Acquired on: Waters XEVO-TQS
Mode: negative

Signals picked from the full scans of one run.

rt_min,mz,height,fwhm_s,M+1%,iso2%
1.45,234.568,1.3e7,50,-,-
1.45,243.339,1.0e7,61,-,-
1.45,236.873,8.8e6,47,-,-
1.45,237.001,8.3e6,50,-,-
1.45,283.222,6.1e6,50,-,-
1.49,255.310,6.2e6,45,-,-
1.49,224.965,5.9e6,21,-,-
1.49,311.390,5.2e6,32,-,-
1.49,174.965,5.1e6,40,-,-
1.49,292.889,4.4e6,16,-,-
1.54,61.899,2.6e7,50,-,-
1.54,61.643,2.4e7,50,-,-
1.54,237.193,8.4e6,50,-,-
1.54,135.975,7.4e6,47,-,-
1.54,136.168,7.0e6,13,-,-
1.54,220.164,6.4e6,50,-,-
1.54,135.783,5.9e6,55,-,-
1.54,282.902,5.7e6,42,-,-
1.54,136.232,5.7e6,29,-,-
1.54,220.100,5.6e6,58,-,-
1.54,135.655,5.3e6,53,-,-
1.54,254.926,5.3e6,50,-,-
1.54,135.591,4.9e6,40,-,-
1.54,240.650,4.8e6,37,-,-
1.58,61.835,2.6e7,50,-,-
1.58,61.579,1.9e7,47,-,-
1.58,243.275,6.1e6,53,-,-
1.58,135.847,5.9e6,40,-,-
1.58,135.719,5.9e6,47,-,-
1.63,217.155,4.4e7,53,-,-
1.63,216.899,4.2e7,53,-,-
1.63,216.771,3.6e7,58,-,-
1.63,61.771,2.5e7,50,-,-
1.63,196.924,4.8e6,26,-,-
1.63,293.081,4.7e6,18,-,-
1.67,217.283,2.5e7,55,-,-
1.67,266.833,6.1e6,40,-,-
1.67,175.093,5.8e6,21,-,-
1.67,219.651,5.5e6,53,-,-
1.67,219.843,5.4e6,29,-,-
1.71,135.911,7.4e6,37,-,-
1.71,219.779,5.8e6,50,-,-
1.71,220.036,5.5e6,53,-,-
1.71,219.715,4.6e6,71,-,-
1.71,201.150,4.5e6,61,-,-
1.71,174.901,4.5e6,50,-,-
1.76,225.797,4.8e6,26,-,-
1.76,219.972,4.6e6,42,-,-
1.76,375.085,4.4e6,50,-,-
1.80,217.987,4.8e6,53,-,-
1.80,174.773,4.5e6,55,-,-
1.80,219.907,4.4e6,58,-,-
2.15,133.991,3.4e7,14,-,-
2.15,133.927,3.3e7,14,-,-
2.15,134.055,3.3e7,14,-,-
2.15,134.119,3.2e7,14,-,-
2.15,133.863,3.1e7,17,-,-
2.15,134.183,3.0e7,17,-,-
2.15,133.799,2.8e7,17,-,-
2.15,133.671,2.7e7,17,-,-
2.15,134.247,2.6e7,14,-,-
2.15,133.735,2.4e7,17,-,-
2.15,134.311,2.2e7,17,-,-
2.15,133.607,1.8e7,17,-,-
2.15,133.543,1.4e7,14,-,-
2.15,134.375,1.4e7,17,-,-
2.15,133.479,7.1e6,17,-,-
2.15,134.439,5.6e6,17,-,-
2.52,162.545,6.3e6,16,-,-
2.52,160.944,6.1e6,13,-,-
2.52,123.683,5.9e6,40,-,-
2.52,124.131,5.5e6,42,-,-
2.52,124.067,5.3e6,42,-,-
2.52,160.816,5.3e6,11,-,-
2.52,160.624,5.0e6,13,-,-
2.52,126.116,4.6e6,29,-,-
2.52,160.432,4.6e6,13,-,-
2.52,160.560,4.5e6,16,-,-
2.57,162.801,6.2e6,8,-,-
2.57,160.880,5.9e6,13,-,-
2.57,125.668,5.6e6,47,-,-
2.57,162.865,5.4e6,8,-,-
2.57,125.796,5.3e6,40,-,-
2.57,125.924,5.2e6,40,-,-
2.57,160.688,5.1e6,16,-,-
2.57,125.860,4.8e6,47,-,-
2.57,125.540,4.7e6,40,-,-
2.61,125.732,6.1e6,42,-,-
2.61,126.052,5.8e6,26,-,-
2.61,123.619,5.5e6,42,-,-
2.65,123.939,6.8e6,50,-,-
2.70,214.978,9.8e6,16,-,-
2.70,123.875,7.0e6,47,-,-
2.70,214.658,6.6e6,21,-,-
2.70,123.811,6.4e6,80,-,-
2.70,124.003,6.4e6,40,-,-
2.70,125.988,5.6e6,42,-,-
2.70,214.722,5.5e6,18,-,-
2.70,123.747,4.8e6,59,-,-
2.70,223.813,4.5e6,29,-,-
